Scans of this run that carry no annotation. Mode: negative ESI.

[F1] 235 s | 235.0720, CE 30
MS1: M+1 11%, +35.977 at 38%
Ion m/z   Rel. Int.
===================
217.9976  14
191.0167  23
190.0505  47
174.0548  100
146.0594  15
130.0645  66
103.9191  20
102.9997  66
72.0074   12
58.9931   14

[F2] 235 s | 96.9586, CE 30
Ion m/z   Rel. Int.
===================
96.9584   100
79.9557   5
78.9574   100

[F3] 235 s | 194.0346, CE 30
Ion m/z   Rel. Int.
===================
190.9991  22
164.0351  26
162.8381  24
158.8446  67
146.0260  36
130.9914  89
116.9982  35
89.0034   100
88.0075   36
61.0087   42

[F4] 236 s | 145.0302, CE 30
Ion m/z   Rel. Int.
===================
145.0299  100
101.0036  15
87.0246   24
86.0343   4
81.0878   4
77.9386   4

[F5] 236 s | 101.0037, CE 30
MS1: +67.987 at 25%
Ion m/z   Rel. Int.
===================
101.0037  100
92.5017   6
71.6109   11

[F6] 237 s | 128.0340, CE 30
Ion m/z   Rel. Int.
===================
128.0334  100
124.6763  23
96.1503   19
71.5156   37
65.6609   22
64.2376   21
63.7114   20
54.5372   20

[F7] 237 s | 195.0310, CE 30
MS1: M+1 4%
Ion m/z   Rel. Int.
===================
195.0302  4
193.0154  4
190.9993  5
160.8404  100
130.9910  9
116.9982  5
89.0034   14
61.0088   5

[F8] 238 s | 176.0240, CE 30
Ion m/z   Rel. Int.
===================
174.0092  6
158.9249  10
146.9609  36
146.0258  49
145.0280  8
131.0139  6
118.9646  6
101.0036  100
100.0077  32
78.9574   29

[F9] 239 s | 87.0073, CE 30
Ion m/z   Rel. Int.
===================
87.0075   100
73.9371   25
59.0861   25
54.9073   22

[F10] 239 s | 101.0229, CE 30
Ion m/z   Rel. Int.
===================
93.7693   37
93.5664   41
74.6936   40
60.4343   35
57.0329   100
55.4054   35
50.8424   40

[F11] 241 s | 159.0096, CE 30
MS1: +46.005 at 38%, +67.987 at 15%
Ion m/z   Rel. Int.
===================
159.0104  100
130.9826  15
114.9875  3
101.0036  17
100.0069  10
97.0645   10
57.0329   5

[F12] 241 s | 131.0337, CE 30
Ion m/z   Rel. Int.
===================
131.0337  25
87.0436   100
74.0977   14
72.9095   16

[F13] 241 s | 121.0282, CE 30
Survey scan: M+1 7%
Ion m/z   Rel. Int.
===================
121.0282  100
105.9934  3
93.9626   2
88.0005   3
63.8855   3
52.9145   3

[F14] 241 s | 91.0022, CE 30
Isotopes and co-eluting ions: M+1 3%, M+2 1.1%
Ion m/z   Rel. Int.
===================
71.8125   100
53.7329   65

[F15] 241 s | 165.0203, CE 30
Ion m/z   Rel. Int.
===================
165.0199  20
163.0038  34
147.0439  47
136.9305  100
134.0247  11
121.0282  19
96.9688   37
89.0042   17
75.0075   11
72.0074   13

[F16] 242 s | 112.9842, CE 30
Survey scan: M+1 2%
Ion m/z   Rel. Int.
===================
112.9837  6
69.7161   6
68.9944   100

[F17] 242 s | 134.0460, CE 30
Ion m/z   Rel. Int.
===================
134.0467  100
107.0350  15
77.0958   6
73.9094   7

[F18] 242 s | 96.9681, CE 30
Ion m/z   Rel. Int.
===================
79.9557   4
78.9574   100

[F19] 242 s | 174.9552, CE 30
Ion m/z   Rel. Int.
===================
146.9594  100
146.0262  19
145.0287  12
131.0140  6
118.9651  9
101.0037  32
100.0070  16
75.0075   3
72.9917   4
71.0924   4

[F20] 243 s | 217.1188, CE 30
Ion m/z   Rel. Int.
===================
217.1180  35
199.1077  3
188.1110  6
187.1084  100
159.8601  2
143.1175  10
130.0855  29
127.8684  3
112.9838  3
73.0390   3

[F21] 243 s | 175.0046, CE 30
Ion m/z   Rel. Int.
===================
146.9595  100
146.0260  23
145.0287  11
131.0154  5
118.9649  8
117.0354  2
101.0038  33
100.0070  21
75.0075   3
72.9917   4

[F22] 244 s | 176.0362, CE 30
Ion m/z   Rel. Int.
===================
176.0343  7
174.0070  5
158.9247  8
146.9596  12
146.0258  44
131.0138  9
101.0037  100
100.0069  30
78.9575   24
69.8972   6

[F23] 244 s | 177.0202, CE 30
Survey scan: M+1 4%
Ion m/z   Rel. Int.
===================
175.0037  16
158.9245  11
146.0256  21
141.8671  9
131.0136  7
113.0008  4
101.0035  100
100.0077  11
92.9947   4
78.9574   27

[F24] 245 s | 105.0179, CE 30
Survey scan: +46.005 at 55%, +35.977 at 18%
Ion m/z   Rel. Int.
===================
105.0179  100
102.6260  16
84.8329   19
79.6804   16
79.4273   15
72.9917   57
71.2907   37
55.5552   16

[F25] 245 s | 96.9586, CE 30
Ion m/z   Rel. Int.
===================
96.9584   98
79.9557   4
78.9574   100

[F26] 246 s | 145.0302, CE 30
Ion m/z   Rel. Int.
===================
145.0302  100
135.8308  5
101.0037  20
87.0243   21
67.0877   4

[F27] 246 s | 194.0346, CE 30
Ion m/z   Rel. Int.
===================
190.9991  45
162.8381  30
160.8404  24
158.8452  92
146.0260  26
130.9911  99
116.9994  64
116.0023  24
89.0035   100
61.0089   51

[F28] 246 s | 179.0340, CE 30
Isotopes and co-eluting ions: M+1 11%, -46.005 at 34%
Ion m/z   Rel. Int.
===================
179.0360  24
176.9838  21
150.9525  33
143.8643  100
141.8658  34
134.9864  87
133.0091  26
107.0487  59
90.9971   20
58.9931   50

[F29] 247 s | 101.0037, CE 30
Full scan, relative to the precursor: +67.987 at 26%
Ion m/z   Rel. Int.
===================
101.0037  100
72.1537   7
68.6159   5
57.3875   5
55.6008   5

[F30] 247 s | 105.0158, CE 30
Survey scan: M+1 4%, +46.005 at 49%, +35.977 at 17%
Ion m/z   Rel. Int.
===================
105.0179  100
72.9917   55
71.6742   48
67.9379   18

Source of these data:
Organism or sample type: Homo sapiens
Acquired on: Agilent 6545 QTOF
Preparation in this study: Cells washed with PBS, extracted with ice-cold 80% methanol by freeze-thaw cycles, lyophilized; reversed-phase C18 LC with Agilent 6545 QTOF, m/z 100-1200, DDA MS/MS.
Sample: strain: MDA-MB-231; extract: 80% methanol; material: breast cancer cells; genotype: control (empty vector); chromatography: Reversed phase; Agilent InfityLab Poroshell 120 SB-C18 (100 x 2.1mm, 2.7um)
Data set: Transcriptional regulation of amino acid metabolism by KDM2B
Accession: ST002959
